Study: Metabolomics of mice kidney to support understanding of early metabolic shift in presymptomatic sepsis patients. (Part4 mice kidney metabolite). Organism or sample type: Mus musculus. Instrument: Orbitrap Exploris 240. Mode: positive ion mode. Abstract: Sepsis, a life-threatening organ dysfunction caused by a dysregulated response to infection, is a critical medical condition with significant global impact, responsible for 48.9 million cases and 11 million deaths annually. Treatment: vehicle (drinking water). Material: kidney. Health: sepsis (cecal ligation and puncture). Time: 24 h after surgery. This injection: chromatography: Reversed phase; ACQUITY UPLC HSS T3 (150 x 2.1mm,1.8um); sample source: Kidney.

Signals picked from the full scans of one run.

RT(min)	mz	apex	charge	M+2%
5.79	401.287	1.5e6	1	-
5.79	595.324	1.4e6	2	-
5.79	302.160	8.0e5	-	-
5.79	521.259	7.6e5	2	-
5.79	292.130	5.8e5	-	-
5.79	738.348	4.5e5	2	-
5.79	312.153	4.1e5	-	-
5.80	90.055	1.7e6	-	-
5.80	423.224	1.4e6	1	-
5.80	258.074	1.4e6	-	-
5.80	422.246	1.2e6	3	-
5.80	721.866	1.1e6	2	-
5.80	184.097	9.3e5	-	-
5.80	598.308	8.8e5	2	-
5.80	632.865	8.6e5	2	-
5.80	580.346	8.6e5	2	-
5.80	290.171	8.2e5	-	-
5.80	415.737	7.4e5	2	-
5.80	482.764	6.9e5	-	-
5.80	501.253	6.5e5	-	-
5.80	393.225	6.5e5	-	-
5.80	395.229	6.3e5	-	-
5.80	352.187	4.3e5	-	-
5.80	382.197	4.1e5	-	-
5.80	478.215	3.9e5	-	-
5.80	298.116	3.5e5	-	-
5.80	573.781	3.5e5	-	-
5.80	446.273	3.3e5	-	-
5.81	450.767	1.0e6	2	-
5.81	494.297	8.5e5	-	-
5.81	240.079	8.1e5	-	-
5.81	333.156	8.1e5	-	-
5.81	449.783	7.7e5	2	-
5.81	554.625	6.2e5	3	-
5.81	591.299	5.4e5	2	-
5.81	468.275	4.5e5	-	-
5.81	259.105	4.4e5	-	-
5.81	693.356	4.2e5	2	-
5.81	444.246	4.2e5	-	-
5.81	379.197	4.0e5	-	-
5.81	269.159	3.9e5	-	-
5.81	312.131	3.8e5	-	-
5.81	750.376	3.4e5	2	-
5.81	300.191	3.4e5	-	-
5.81	309.156	3.3e5	-	-
5.82	331.198	1.9e6	1	-
5.82	274.176	1.5e6	1	-
5.82	179.070	1.4e6	-	-
5.82	569.797	1.2e6	2	-
5.82	542.337	1.2e6	3	-
5.82	206.139	1.1e6	-	-
5.82	437.251	1.0e6	1	-
5.82	640.871	9.7e5	2	-
5.82	427.583	8.9e5	3	-
5.82	384.115	8.8e5	-	-
5.82	586.648	7.9e5	3	-
5.82	526.262	7.2e5	2	-
5.82	353.180	6.8e5	-	-
5.82	350.174	6.6e5	-	-
5.82	296.158	6.3e5	-	-
5.82	104.053	5.2e5	-	-
5.82	272.202	5.2e5	-	-
5.82	380.200	5.2e5	-	-
5.82	579.636	5.0e5	3	-
5.82	566.237	4.8e5	-	-
5.82	136.076	4.8e5	-	-
5.82	429.725	4.4e5	-	-
5.82	446.297	4.0e5	-	-
5.82	436.219	4.0e5	-	-
5.83	360.213	2.2e6	-	-
5.83	404.193	1.9e6	1	-
5.83	288.192	1.6e6	-	-
5.83	544.255	1.5e6	1	-
5.83	550.657	1.4e6	3	-
5.83	430.278	1.3e6	1	-
5.83	221.170	9.8e5	-	-
5.83	562.789	8.9e5	2	-
5.83	104.071	7.4e5	-	-
5.83	477.754	6.4e5	-	-
5.83	629.844	6.1e5	2	-
5.83	365.234	5.5e5	-	-
5.83	657.357	5.4e5	1	-
5.83	213.160	5.2e5	-	-
5.83	701.384	3.9e5	-	-
5.84	247.129	1.8e6	-	-
5.84	340.150	1.2e6	-	-
5.84	297.145	1.2e6	-	-
5.84	143.118	1.1e6	-	-
5.84	497.772	8.0e5	2	-
5.84	476.266	7.9e5	-	-
5.84	362.132	7.8e5	-	-
5.84	335.206	6.5e5	-	-
5.84	211.105	6.1e5	-	-
5.84	373.280	6.1e5	-	-
5.84	594.793	5.8e5	-	-
5.84	324.156	5.1e5	-	-
5.84	659.373	4.6e5	-	-
5.84	568.346	4.5e5	-	-
5.84	516.314	3.9e5	-	-
5.84	383.190	3.3e5	-	-
5.85	568.809	2.3e6	2	-
5.85	501.315	2.0e6	-	-
5.85	120.081	1.6e6	1	-
5.85	373.256	1.5e6	1	-
5.85	372.224	1.2e6	2	-
5.85	614.831	1.1e6	2	-
5.85	549.309	8.9e5	2	-
5.85	265.195	8.4e5	-	-
5.85	345.212	7.9e5	-	-
5.85	361.207	7.1e5	-	-
5.85	382.245	7.0e5	-	-
5.85	245.090	7.0e5	-	-
5.85	379.542	5.4e5	-	-
5.85	743.442	4.8e5	-	-
5.85	322.144	4.8e5	-	-
5.85	410.211	4.8e5	-	-
5.85	559.285	4.0e5	-	-
5.85	300.155	4.0e5	-	-
5.85	529.382	3.9e5	-	-
5.85	431.220	3.8e5	-	-
5.85	540.314	3.7e5	-	-
5.85	574.621	3.3e5	-	-
5.86	157.133	1.7e6	-	-
5.86	523.257	1.1e6	2	-
5.86	185.128	9.9e5	-	-
5.86	416.287	8.2e5	1	-
5.86	373.244	7.1e5	-	-
5.86	477.772	5.4e5	2	-
5.86	320.164	5.1e5	-	-
5.86	513.642	4.6e5	-	-
5.86	572.259	4.2e5	2	-
5.86	666.304	3.3e5	-	-
5.87	584.339	1.8e6	3	-
5.87	87.044	1.6e6	-	-
5.87	401.287	1.1e6	1	-
5.87	133.049	9.5e5	-	-
5.87	101.023	9.3e5	-	-
5.87	608.692	9.1e5	3	-
5.87	423.236	8.9e5	-	-
5.87	613.365	6.8e5	3	-
5.87	155.031	6.2e5	-	-
5.87	450.248	4.9e5	-	-
5.87	382.737	4.2e5	-	-
5.87	773.908	3.3e5	-	-
5.89	290.171	1.7e6	-	-
5.89	585.851	1.5e6	2	-
5.89	312.153	1.1e6	-	-
5.89	502.298	9.9e5	-	-
5.89	389.239	9.6e5	-	-
5.89	300.217	9.3e5	-	-
5.89	599.831	7.1e5	2	-
5.89	550.807	7.1e5	2	-
5.89	428.251	7.0e5	1	-
5.89	559.345	5.7e5	1	-
5.89	487.324	4.6e5	-	-
5.89	435.282	4.6e5	1	-
5.89	401.227	4.4e5	2	-
5.89	612.314	4.2e5	-	-
5.89	423.579	4.1e5	-	-
5.89	674.816	3.9e5	-	-
5.89	456.625	3.8e5	-	-
5.89	634.866	3.8e5	2	-
5.89	612.875	3.7e5	-	-
5.89	432.282	3.5e5	-	-
5.90	384.772	2.4e6	2	-
5.90	306.145	1.3e6	-	-
5.90	215.139	1.2e6	-	-
5.90	493.288	9.3e5	2	-
5.90	256.850	7.5e5	-	-
5.90	474.304	7.1e5	-	-
5.90	442.303	6.7e5	-	-
5.90	556.346	6.3e5	-	-
5.90	692.372	6.1e5	1	-
5.90	515.643	5.9e5	3	-
5.91	331.198	2.0e6	-	-
5.91	499.255	1.2e6	2	-
5.91	726.835	1.0e6	2	-
5.91	359.229	8.2e5	-	-
5.91	333.192	7.9e5	-	-
5.91	677.706	7.7e5	3	-
5.91	353.180	6.2e5	-	-
5.91	364.720	5.7e5	2	-
5.91	424.699	5.6e5	2	-
5.91	655.008	5.5e5	3	-
5.91	565.333	5.5e5	-	-
5.91	375.260	4.7e5	-	-
5.91	484.892	4.6e5	3	-
5.91	488.211	4.6e5	2	-
5.91	403.267	4.2e5	-	-
5.91	620.666	3.5e5	3	-
5.92	281.099	1.3e6	-	-
5.92	501.754	1.2e6	2	-
5.92	607.855	8.8e5	2	-
5.92	253.128	8.6e5	-	-
5.92	414.237	7.5e5	-	-
5.92	566.294	7.3e5	-	-
5.92	318.202	6.4e5	-	-
5.92	679.347	6.2e5	2	-
5.92	369.175	6.1e5	-	-
5.92	453.234	5.1e5	-	-
5.92	407.185	4.4e5	-	-
5.92	505.620	4.4e5	-	-
5.92	663.353	4.2e5	3	-
5.92	314.716	4.2e5	-	-
5.92	405.572	4.0e5	-	-
5.92	254.094	3.8e5	-	-
5.93	308.197	2.5e6	-	-
5.93	350.171	1.6e6	-	-
5.93	304.186	1.1e6	1	-
5.93	564.325	8.0e5	2	-
5.93	347.193	7.5e5	1	-
5.93	727.871	6.8e5	2	-
5.93	457.775	6.7e5	-	-
5.93	279.137	6.6e5	-	-
5.93	487.782	6.0e5	2	-
5.93	437.251	5.9e5	-	-
5.93	462.932	5.8e5	-	-
5.93	451.259	5.3e5	-	-
5.93	509.955	5.2e5	3	-
5.93	326.169	5.1e5	-	-
5.93	496.780	5.1e5	-	-
5.93	363.766	4.2e5	-	-
5.94	584.839	1.6e6	2	-
5.94	439.224	1.2e6	2	-
5.94	548.634	1.1e6	3	-
5.94	345.145	8.8e5	-	-
5.94	693.895	8.1e5	2	-
5.94	268.184	7.1e5	-	-
5.94	637.074	5.8e5	3	-
5.94	360.213	4.7e5	-	-
5.94	484.323	4.3e5	-	-
5.94	444.275	4.2e5	-	-
5.94	535.361	4.0e5	-	-
5.94	451.231	3.6e5	-	-
5.94	569.790	3.4e5	2	-
5.94	561.304	3.4e5	-	-
5.95	237.123	2.2e6	-	-
5.95	755.077	2.1e6	3	-
5.95	344.211	2.0e6	2	-
5.95	566.811	1.5e6	-	-
5.95	313.122	1.4e6	1	-
5.95	278.117	1.4e6	-	-
5.95	394.744	1.2e6	2	-
5.95	393.266	1.2e6	2	-
5.95	614.808	1.1e6	2	-
5.95	388.219	1.1e6	-	-
5.95	566.560	9.4e5	-	-
5.95	527.287	8.9e5	2	-
5.95	552.969	8.7e5	3	-
5.95	393.225	8.4e5	1	-
5.95	379.724	8.2e5	-	-
5.95	486.304	6.9e5	-	-
5.95	497.233	6.5e5	-	-
5.95	557.809	6.3e5	-	-
5.95	175.123	6.2e5	-	-
5.95	386.213	5.9e5	-	-
5.95	581.811	3.5e5	-	-
5.95	698.375	3.4e5	3	-
5.96	199.144	1.8e6	-	-
5.96	373.281	1.6e6	1	-
5.96	310.174	1.5e6	-	-
5.96	580.692	1.4e6	3	-
5.96	579.325	1.2e6	-	-
5.96	426.235	1.1e6	2	-
5.96	657.321	9.3e5	-	-
5.96	548.767	7.9e5	-	-
5.96	550.324	5.6e5	3	-
5.96	526.361	5.0e5	1	-
5.96	435.570	4.6e5	-	-
5.96	652.851	4.2e5	2	-
5.96	423.224	4.1e5	-	-
5.96	613.860	4.1e5	2	-
5.96	666.359	3.9e5	-	-
5.96	450.209	3.7e5	2	-
5.97	831.421	2.2e6	1	-
5.97	246.145	1.9e6	-	-
5.97	361.198	1.9e6	-	-
5.97	425.251	1.5e6	-	-
5.97	406.243	1.2e6	-	-
5.97	572.313	1.1e6	3	-
5.97	460.276	1.1e6	-	-
5.97	853.403	9.3e5	1	-
5.97	293.190	8.5e5	2	-
5.97	680.292	6.4e5	-	-
5.97	735.056	6.0e5	3	-
5.97	325.140	5.9e5	-	-
5.97	585.372	5.8e5	-	-
5.97	416.214	5.3e5	-	-
5.97	345.213	4.6e5	-	-
5.97	537.267	3.8e5	-	-
5.97	471.257	3.6e5	-	-
5.98	473.572	1.5e6	3	-
5.98	709.855	1.2e6	2	-
5.98	283.126	1.0e6	-	-
5.98	542.294	8.2e5	2	-
5.98	403.255	7.5e5	-	-
5.98	488.320	7.0e5	-	-
5.98	601.335	6.6e5	1	-
5.98	722.387	5.8e5	-	-
5.98	444.293	4.8e5	-	-
5.98	542.043	4.5e5	-	-
5.98	671.389	4.3e5	-	-
5.98	547.309	4.2e5	-	-
5.98	197.128	4.0e5	-	-
5.98	610.320	3.7e5	2	-
6.00	254.094	2.3e6	1	32
6.00	332.218	1.0e6	-	-
6.00	580.620	9.9e5	3	-
6.00	658.675	8.0e5	-	-
6.00	451.248	6.6e5	-	-
6.00	503.830	5.8e5	-	-
6.00	120.065	5.1e5	-	-
6.00	572.341	4.5e5	-	-
6.00	387.224	4.1e5	-	-
6.00	659.010	3.9e5	-	-
6.01	462.238	2.4e6	1	-
6.01	364.755	2.1e6	2	-
6.01	251.106	1.2e6	-	-
6.01	256.176	9.4e5	-	-
6.01	133.086	7.3e5	-	-
6.01	728.503	6.3e5	-	-
6.01	215.139	6.3e5	-	-
6.01	602.387	6.0e5	-	-
6.01	388.233	5.3e5	-	-
6.01	507.268	4.3e5	2	-
6.01	89.060	3.9e5	-	-
6.02	538.811	2.3e6	2	-
6.02	304.187	2.1e6	-	-
6.02	219.134	2.1e6	-	-
6.02	317.179	1.5e6	3	-
6.02	478.337	9.1e5	-	-
6.02	229.118	7.8e5	-	-
6.02	326.169	7.6e5	-	-
6.02	359.229	7.5e5	-	-
6.02	269.111	6.9e5	-	-
6.02	201.123	6.0e5	-	-
6.02	552.777	5.2e5	-	-
6.02	548.283	3.7e5	-	-
6.03	648.689	2.1e6	3	-
6.03	302.207	1.9e6	1	-
6.03	384.214	1.3e6	3	-
6.03	401.287	1.1e6	1	-
6.03	728.874	8.8e5	2	-
6.03	293.117	8.3e5	-	-
6.03	486.253	7.5e5	-	-
6.03	334.140	6.0e5	-	-
6.03	625.858	5.9e5	2	-
6.03	324.190	5.8e5	-	-
6.03	290.171	5.1e5	-	-
6.03	351.243	4.7e5	-	-
6.03	213.160	4.5e5	-	-
6.03	625.608	4.0e5	2	-
6.03	436.709	3.8e5	-	-
6.04	474.292	1.4e6	-	-
6.04	553.801	1.3e6	2	-
6.04	296.158	1.3e6	-	-
6.04	510.267	1.1e6	3	-
6.04	581.869	1.0e6	2	-
6.04	628.378	8.5e5	1	-
6.04	455.741	8.2e5	2	-
6.04	571.316	7.1e5	2	-
6.04	332.182	5.8e5	-	-
6.04	728.096	5.8e5	3	-
6.04	586.369	3.5e5	-	-
6.04	449.763	3.4e5	-	-
6.05	292.133	1.4e6	-	-
6.05	428.525	1.1e6	-	-
6.05	570.348	1.0e6	-	-
6.05	502.323	6.7e5	-	-
6.05	116.071	6.6e5	-	-
6.05	104.053	5.5e5	-	-
6.05	431.262	5.5e5	-	-
6.05	257.093	5.5e5	-	-
6.05	581.293	5.4e5	3	-
6.05	489.277	5.3e5	-	-
6.05	541.962	5.0e5	-	-
6.05	306.179	4.9e5	-	-
6.05	615.999	4.6e5	-	-
6.05	395.227	4.3e5	-	-
6.05	855.543	4.2e5	-	-
6.05	293.153	4.2e5	-	-
6.06	260.161	2.2e6	-	-
6.06	501.340	1.4e6	-	-
6.06	643.342	1.3e6	1	-
6.06	428.274	1.1e6	2	-
6.06	502.786	1.0e6	2	-
6.06	597.764	1.0e6	-	-
6.06	451.267	9.7e5	-	-
6.06	453.259	9.4e5	2	-
6.06	771.155	8.2e5	-	-
6.06	317.147	7.0e5	-	-
6.06	432.246	6.2e5	-	-
6.06	770.903	5.7e5	2	-
6.06	430.303	5.3e5	-	-
6.06	375.188	5.1e5	-	-
6.06	456.767	4.8e5	-	-
6.06	580.825	4.5e5	2	-
6.06	641.362	4.3e5	-	-
6.06	479.297	3.9e5	-	-
6.06	398.738	3.8e5	-	-
